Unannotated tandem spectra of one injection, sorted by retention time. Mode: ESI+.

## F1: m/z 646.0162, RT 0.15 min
add_peak(646.008, 124)
add_peak(644.009, 999)
add_peak(623.033, 42)
add_peak(523.074, 47)
add_peak(515.977, 52)
add_peak(483.969, 51)
add_peak(447.238, 43)
add_peak(433.352, 41)
add_peak(325.079, 63)
add_peak(286.889, 48)
add_peak(249.982, 54)

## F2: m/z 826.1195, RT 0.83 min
add_peak(644.007, 14)
add_peak(624.036, 25)
add_peak(623.034, 175)
add_peak(622.028, 999)
add_peak(540.002, 19)
add_peak(206.105, 18)
add_peak(205.096, 115)
add_peak(189.073, 33)
add_peak(188.070, 398)
add_peak(159.093, 14)
add_peak(146.059, 38)

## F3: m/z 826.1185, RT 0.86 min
add_peak(624.029, 24)
add_peak(623.031, 135)
add_peak(622.029, 999)
add_peak(558.019, 11)
add_peak(540.006, 17)
add_peak(477.997, 11)
add_peak(206.100, 20)
add_peak(205.097, 88)
add_peak(189.073, 33)
add_peak(188.071, 316)
add_peak(159.092, 11)
add_peak(146.061, 12)
add_peak(132.080, 11)

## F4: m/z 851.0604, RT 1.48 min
add_peak(823.546, 57)
add_peak(720.044, 50)
add_peak(718.850, 51)
add_peak(664.899, 53)
add_peak(644.007, 87)
add_peak(624.329, 52)
add_peak(578.164, 55)
add_peak(540.552, 53)
add_peak(517.231, 51)
add_peak(481.044, 49)
add_peak(329.083, 69)
add_peak(252.025, 121)
add_peak(231.045, 221)
add_peak(230.042, 999)

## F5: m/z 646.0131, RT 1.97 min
add_peak(644.227, 66)
add_peak(644.010, 999)
add_peak(527.151, 77)
add_peak(435.037, 78)
add_peak(382.116, 70)
add_peak(371.999, 73)
add_peak(365.982, 69)
add_peak(345.139, 111)
add_peak(316.106, 67)
add_peak(238.044, 72)
add_peak(201.123, 73)
add_peak(193.093, 75)
add_peak(190.106, 131)
add_peak(155.081, 77)

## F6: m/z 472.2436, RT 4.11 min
add_peak(419.298, 60)
add_peak(347.164, 101)
add_peak(345.145, 262)
add_peak(303.167, 88)
add_peak(183.101, 275)
add_peak(181.106, 83)
add_peak(180.102, 999)
add_peak(179.094, 58)
add_peak(173.132, 73)
add_peak(169.104, 71)
add_peak(168.063, 87)
add_peak(124.079, 61)
add_peak(122.068, 56)
add_peak(121.061, 91)

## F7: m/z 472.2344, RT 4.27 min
add_peak(346.145, 50)
add_peak(345.145, 252)
add_peak(338.231, 31)
add_peak(319.245, 35)
add_peak(306.012, 35)
add_peak(257.153, 31)
add_peak(184.106, 216)
add_peak(183.102, 999)
add_peak(182.096, 191)
add_peak(179.100, 37)
add_peak(177.125, 37)
add_peak(151.114, 34)
add_peak(136.060, 28)
add_peak(115.083, 29)

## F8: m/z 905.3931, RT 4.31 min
add_peak(905.392, 999)
add_peak(903.385, 121)
add_peak(844.344, 45)
add_peak(832.825, 42)
add_peak(823.752, 46)
add_peak(647.231, 48)
add_peak(621.759, 46)
add_peak(566.356, 69)
add_peak(403.239, 49)
add_peak(243.127, 51)
add_peak(172.110, 42)
add_peak(161.013, 44)
add_peak(130.105, 45)
add_peak(129.104, 43)

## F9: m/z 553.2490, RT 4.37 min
add_peak(553.243, 999)
add_peak(525.255, 67)
add_peak(510.270, 74)
add_peak(494.230, 106)
add_peak(460.669, 55)
add_peak(438.004, 72)
add_peak(415.773, 49)
add_peak(348.142, 49)
add_peak(347.221, 49)
add_peak(309.662, 49)
add_peak(249.136, 60)
add_peak(204.040, 55)
add_peak(201.123, 91)
add_peak(185.089, 63)

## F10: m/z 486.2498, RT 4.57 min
add_peak(335.229, 19)
add_peak(257.152, 21)
add_peak(213.168, 21)
add_peak(207.146, 21)
add_peak(198.123, 135)
add_peak(197.118, 999)
add_peak(196.110, 147)
add_peak(187.107, 19)
add_peak(185.138, 36)
add_peak(161.132, 31)
add_peak(159.116, 23)
add_peak(147.117, 45)
add_peak(145.100, 32)
add_peak(129.070, 24)

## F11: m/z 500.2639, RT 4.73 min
add_peak(500.263, 179)
add_peak(483.270, 43)
add_peak(437.265, 45)
add_peak(212.140, 57)
add_peak(211.134, 999)
add_peak(210.130, 83)
add_peak(203.107, 47)
add_peak(198.119, 123)
add_peak(197.116, 370)
add_peak(196.111, 128)
add_peak(185.136, 46)
add_peak(159.120, 72)
add_peak(133.101, 41)
add_peak(119.085, 45)

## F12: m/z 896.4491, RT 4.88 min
add_peak(864.406, 637)
add_peak(763.361, 407)
add_peak(738.894, 204)
add_peak(738.376, 336)
add_peak(682.333, 310)
add_peak(681.836, 412)
add_peak(625.787, 268)
add_peak(625.290, 534)
add_peak(575.753, 260)
add_peak(547.280, 397)
add_peak(460.244, 196)
add_peak(227.178, 209)
add_peak(217.119, 999)
add_peak(136.077, 656)

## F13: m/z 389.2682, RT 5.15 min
add_peak(389.265, 999)
add_peak(387.246, 166)
add_peak(371.254, 276)
add_peak(353.244, 304)
add_peak(335.236, 276)
add_peak(229.154, 162)
add_peak(211.147, 210)
add_peak(197.135, 186)
add_peak(177.128, 162)
add_peak(175.115, 217)
add_peak(171.117, 166)
add_peak(161.133, 187)
add_peak(145.101, 212)
add_peak(135.117, 183)

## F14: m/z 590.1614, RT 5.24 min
add_peak(590.161, 999)
add_peak(588.162, 51)
add_peak(533.149, 22)
add_peak(532.151, 148)
add_peak(531.148, 498)
add_peak(529.155, 21)
add_peak(472.129, 40)
add_peak(468.254, 44)
add_peak(409.163, 25)
add_peak(344.172, 46)
add_peak(343.167, 44)
add_peak(303.169, 195)
add_peak(180.102, 393)
add_peak(124.076, 24)

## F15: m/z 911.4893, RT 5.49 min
add_peak(527.275, 54)
add_peak(411.174, 67)
add_peak(410.167, 155)
add_peak(409.161, 999)
add_peak(391.203, 53)
add_peak(230.118, 58)
add_peak(228.132, 65)
add_peak(204.084, 132)
add_peak(190.089, 53)
add_peak(186.124, 67)
add_peak(159.090, 65)
add_peak(129.102, 168)
add_peak(120.083, 207)
add_peak(110.072, 65)

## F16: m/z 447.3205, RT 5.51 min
add_peak(447.319, 999)
add_peak(289.214, 108)
add_peak(271.203, 263)
add_peak(270.168, 57)
add_peak(269.191, 89)
add_peak(260.151, 75)
add_peak(253.193, 106)
add_peak(253.141, 63)
add_peak(241.188, 69)
add_peak(159.114, 118)
add_peak(153.098, 58)
add_peak(148.123, 57)
add_peak(138.971, 71)
add_peak(106.075, 58)

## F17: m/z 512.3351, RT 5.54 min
add_peak(512.337, 999)
add_peak(496.330, 47)
add_peak(496.300, 33)
add_peak(495.315, 22)
add_peak(494.329, 25)
add_peak(494.293, 22)
add_peak(484.336, 25)
add_peak(338.026, 23)
add_peak(258.119, 37)
add_peak(184.075, 25)
add_peak(147.091, 23)
add_peak(146.081, 26)
add_peak(140.070, 22)
add_peak(83.060, 22)

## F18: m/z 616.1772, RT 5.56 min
add_peak(616.177, 999)
add_peak(614.184, 54)
add_peak(601.166, 6)
add_peak(577.293, 6)
add_peak(565.307, 7)
add_peak(559.174, 33)
add_peak(558.166, 126)
add_peak(557.164, 383)
add_peak(556.174, 18)
add_peak(555.170, 28)
add_peak(499.148, 9)
add_peak(498.146, 36)
add_peak(497.142, 9)
add_peak(141.072, 8)

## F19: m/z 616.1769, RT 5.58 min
add_peak(616.176, 999)
add_peak(614.181, 56)
add_peak(559.171, 26)
add_peak(558.167, 146)
add_peak(557.163, 479)
add_peak(556.166, 16)
add_peak(555.168, 30)
add_peak(544.152, 7)
add_peak(543.143, 12)
add_peak(523.285, 9)
add_peak(499.148, 11)
add_peak(498.151, 33)
add_peak(437.325, 6)
add_peak(173.133, 6)

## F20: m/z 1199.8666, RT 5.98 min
add_peak(809.580, 14)
add_peak(808.576, 57)
add_peak(807.574, 112)
add_peak(434.296, 65)
add_peak(433.292, 226)
add_peak(417.287, 24)
add_peak(416.285, 264)
add_peak(415.282, 999)
add_peak(414.270, 50)
add_peak(413.266, 184)

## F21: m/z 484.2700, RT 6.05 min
add_peak(484.271, 586)
add_peak(469.248, 64)
add_peak(466.260, 45)
add_peak(423.189, 44)
add_peak(312.254, 45)
add_peak(300.260, 46)
add_peak(299.256, 158)
add_peak(212.136, 116)
add_peak(211.134, 958)
add_peak(210.128, 93)
add_peak(198.120, 165)
add_peak(197.118, 999)
add_peak(196.112, 134)
add_peak(184.073, 31)

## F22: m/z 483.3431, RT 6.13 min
add_peak(483.344, 999)
add_peak(481.319, 34)
add_peak(423.190, 27)
add_peak(339.279, 66)
add_peak(338.283, 32)
add_peak(337.276, 32)
add_peak(299.264, 80)
add_peak(258.112, 36)
add_peak(185.072, 35)
add_peak(184.074, 637)
add_peak(155.009, 43)
add_peak(133.099, 24)
add_peak(125.001, 38)
add_peak(104.109, 27)

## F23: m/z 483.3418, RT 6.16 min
add_peak(483.342, 999)
add_peak(380.829, 54)
add_peak(337.281, 67)
add_peak(313.257, 67)
add_peak(306.275, 62)
add_peak(299.255, 390)
add_peak(267.102, 62)
add_peak(184.073, 390)
add_peak(149.133, 53)
add_peak(149.097, 66)
add_peak(139.089, 63)
add_peak(107.054, 77)
add_peak(98.984, 81)
add_peak(81.063, 54)

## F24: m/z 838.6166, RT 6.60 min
add_peak(544.337, 206)
add_peak(485.259, 163)
add_peak(481.334, 30)
add_peak(480.310, 25)
add_peak(479.302, 37)
add_peak(384.298, 47)
add_peak(383.295, 277)
add_peak(382.291, 999)
add_peak(340.291, 51)
add_peak(339.288, 197)
add_peak(309.303, 26)
add_peak(308.295, 29)
add_peak(184.075, 67)
add_peak(146.982, 35)

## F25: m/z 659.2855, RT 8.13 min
add_peak(659.289, 999)
add_peak(639.306, 95)
add_peak(583.240, 48)
add_peak(547.763, 42)
add_peak(485.242, 47)
add_peak(415.922, 41)
add_peak(392.256, 41)
add_peak(339.288, 45)
add_peak(336.189, 45)
add_peak(335.253, 49)
add_peak(290.064, 41)
add_peak(207.141, 42)
add_peak(133.112, 44)
add_peak(123.117, 48)

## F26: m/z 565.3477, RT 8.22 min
add_peak(563.401, 105)
add_peak(469.662, 60)
add_peak(403.328, 70)
add_peak(336.930, 65)
add_peak(325.288, 61)
add_peak(291.042, 64)
add_peak(281.079, 196)
add_peak(267.001, 109)
add_peak(193.027, 107)
add_peak(188.152, 72)
add_peak(156.017, 68)
add_peak(155.010, 355)
add_peak(145.086, 999)
add_peak(101.075, 74)

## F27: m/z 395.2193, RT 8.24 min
add_peak(367.196, 178)
add_peak(203.021, 239)
add_peak(189.005, 791)
add_peak(187.027, 265)
add_peak(185.009, 240)
add_peak(177.004, 363)
add_peak(176.987, 251)
add_peak(174.990, 999)
add_peak(173.009, 279)
add_peak(170.996, 232)
add_peak(161.010, 176)
add_peak(149.011, 223)
add_peak(148.963, 182)
add_peak(131.000, 201)

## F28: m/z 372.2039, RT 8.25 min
add_peak(203.022, 187)
add_peak(191.020, 186)
add_peak(191.000, 231)
add_peak(189.004, 562)
add_peak(185.013, 203)
add_peak(181.051, 392)
add_peak(176.985, 183)
add_peak(174.991, 999)
add_peak(170.997, 388)
add_peak(167.035, 265)
add_peak(158.995, 397)
add_peak(157.014, 204)
add_peak(149.012, 204)
add_peak(148.960, 210)

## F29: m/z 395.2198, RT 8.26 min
add_peak(203.023, 666)
add_peak(191.001, 357)
add_peak(189.005, 738)
add_peak(185.009, 359)
add_peak(181.053, 282)
add_peak(177.005, 336)
add_peak(174.991, 999)
add_peak(161.010, 295)
add_peak(158.995, 460)
add_peak(157.014, 307)
add_peak(156.982, 264)
add_peak(148.962, 482)
add_peak(131.001, 300)
add_peak(116.970, 264)

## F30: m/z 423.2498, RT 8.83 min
add_peak(395.229, 224)
add_peak(201.041, 168)
add_peak(195.067, 317)
add_peak(193.012, 180)
add_peak(189.006, 791)
add_peak(187.026, 187)
add_peak(185.009, 232)
add_peak(177.006, 229)
add_peak(176.986, 200)
add_peak(174.991, 999)
add_peak(173.010, 298)
add_peak(170.996, 270)
add_peak(148.964, 236)
add_peak(116.972, 242)

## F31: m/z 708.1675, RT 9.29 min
add_peak(708.172, 999)
add_peak(443.743, 62)
add_peak(374.099, 99)
add_peak(359.065, 137)
add_peak(357.072, 139)
add_peak(356.070, 192)
add_peak(300.061, 81)
add_peak(299.053, 68)
add_peak(285.005, 82)
add_peak(284.813, 104)
add_peak(225.044, 76)
add_peak(223.062, 119)
add_peak(184.069, 77)
add_peak(138.050, 66)

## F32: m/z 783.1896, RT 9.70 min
add_peak(783.185, 592)
add_peak(781.187, 999)
add_peak(506.690, 56)
add_peak(373.102, 58)
add_peak(363.022, 67)
add_peak(361.024, 83)
add_peak(358.061, 54)
add_peak(357.071, 205)
add_peak(356.068, 94)
add_peak(313.962, 53)
add_peak(300.083, 54)
add_peak(284.812, 102)
add_peak(224.060, 68)
add_peak(181.062, 58)

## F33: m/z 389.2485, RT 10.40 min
add_peak(389.252, 999)
add_peak(387.272, 98)
add_peak(387.232, 224)
add_peak(341.249, 61)
add_peak(271.093, 56)
add_peak(251.136, 56)
add_peak(216.071, 64)
add_peak(214.039, 49)
add_peak(198.073, 53)
add_peak(170.057, 51)
add_peak(162.062, 53)
add_peak(121.101, 51)
add_peak(80.948, 67)

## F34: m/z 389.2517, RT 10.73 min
add_peak(389.250, 999)
add_peak(387.275, 113)
add_peak(387.231, 177)
add_peak(290.186, 65)
add_peak(287.142, 60)
add_peak(271.034, 61)
add_peak(237.035, 58)
add_peak(205.042, 66)
add_peak(184.890, 200)
add_peak(178.993, 65)
add_peak(154.999, 93)
add_peak(139.070, 60)
add_peak(132.983, 67)
add_peak(82.946, 56)

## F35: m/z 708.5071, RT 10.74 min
add_peak(706.813, 186)
add_peak(706.482, 392)
add_peak(706.140, 185)
add_peak(665.461, 67)
add_peak(664.459, 334)
add_peak(663.456, 649)
add_peak(609.395, 71)
add_peak(608.394, 339)
add_peak(607.389, 981)
add_peak(552.334, 317)
add_peak(551.328, 999)
add_peak(496.269, 325)
add_peak(495.268, 737)
add_peak(439.204, 321)

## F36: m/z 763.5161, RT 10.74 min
add_peak(718.078, 62)
add_peak(706.845, 63)
add_peak(706.149, 65)
add_peak(664.481, 61)
add_peak(465.834, 59)
add_peak(459.113, 59)
add_peak(429.036, 55)
add_peak(297.022, 57)
add_peak(228.889, 71)
add_peak(202.060, 60)
add_peak(188.035, 73)
add_peak(176.065, 106)
add_peak(175.034, 102)
add_peak(101.072, 999)

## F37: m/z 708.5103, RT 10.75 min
add_peak(706.817, 97)
add_peak(706.480, 118)
add_peak(706.145, 182)
add_peak(664.460, 186)
add_peak(663.451, 708)
add_peak(609.401, 114)
add_peak(608.394, 439)
add_peak(607.390, 808)
add_peak(552.331, 381)
add_peak(551.325, 999)
add_peak(497.267, 91)
add_peak(496.269, 363)
add_peak(495.266, 806)
add_peak(439.204, 178)

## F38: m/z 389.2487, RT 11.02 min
add_peak(389.250, 999)
add_peak(387.262, 246)
add_peak(387.232, 280)
add_peak(345.157, 50)
add_peak(301.180, 63)
add_peak(171.069, 51)
add_peak(162.054, 77)
add_peak(161.018, 60)
add_peak(132.984, 54)

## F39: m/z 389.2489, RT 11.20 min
add_peak(389.250, 999)
add_peak(387.237, 310)
add_peak(386.293, 56)
add_peak(334.194, 54)
add_peak(331.801, 60)
add_peak(329.207, 58)
add_peak(299.069, 59)
add_peak(237.107, 75)
add_peak(203.068, 55)
add_peak(176.079, 62)
add_peak(164.042, 61)
add_peak(162.055, 60)
add_peak(162.031, 66)
add_peak(134.027, 64)

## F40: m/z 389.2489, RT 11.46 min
add_peak(389.249, 999)
add_peak(387.271, 213)
add_peak(387.230, 174)
add_peak(305.060, 55)
add_peak(304.078, 56)
add_peak(253.043, 58)
add_peak(194.137, 61)
add_peak(192.112, 60)
add_peak(176.067, 54)
add_peak(143.006, 54)
add_peak(109.073, 53)

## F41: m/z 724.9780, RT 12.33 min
add_peak(724.976, 45)
add_peak(713.964, 53)
add_peak(712.949, 49)
add_peak(711.961, 110)
add_peak(704.963, 76)
add_peak(703.958, 423)
add_peak(702.965, 162)
add_peak(701.961, 999)
add_peak(685.946, 90)
add_peak(683.952, 216)
add_peak(681.954, 138)
add_peak(663.952, 72)
add_peak(637.943, 47)
add_peak(582.021, 168)

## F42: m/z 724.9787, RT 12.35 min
add_peak(724.978, 42)
add_peak(713.953, 85)
add_peak(711.956, 154)
add_peak(704.966, 42)
add_peak(703.961, 499)
add_peak(702.965, 200)
add_peak(701.961, 999)
add_peak(685.946, 70)
add_peak(683.952, 235)
add_peak(681.957, 113)
add_peak(665.944, 46)
add_peak(637.944, 38)
add_peak(582.015, 81)
add_peak(562.021, 45)

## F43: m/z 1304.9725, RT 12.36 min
add_peak(1304.969, 181)
add_peak(713.950, 38)
add_peak(711.961, 102)
add_peak(704.954, 32)
add_peak(703.963, 373)
add_peak(702.963, 200)
add_peak(701.960, 999)
add_peak(685.945, 101)
add_peak(684.951, 39)
add_peak(683.951, 168)
add_peak(681.946, 20)
add_peak(637.940, 15)
add_peak(622.027, 39)
add_peak(230.890, 16)

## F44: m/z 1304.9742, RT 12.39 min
add_peak(1304.978, 182)
add_peak(713.955, 32)
add_peak(712.956, 17)
add_peak(711.958, 157)
add_peak(704.960, 49)
add_peak(703.958, 411)
add_peak(702.964, 122)
add_peak(701.962, 999)
add_peak(685.951, 97)
add_peak(684.951, 22)
add_peak(683.950, 181)
add_peak(266.920, 15)
add_peak(248.900, 20)
add_peak(213.028, 15)

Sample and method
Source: Mus musculus
Instrument: impact
Run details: health: healthy; extract: methanol-water (1:1); method: C18 RP-UHPLC, Bruker Maxis Impact, positive ESI; material: caecum tissue
Data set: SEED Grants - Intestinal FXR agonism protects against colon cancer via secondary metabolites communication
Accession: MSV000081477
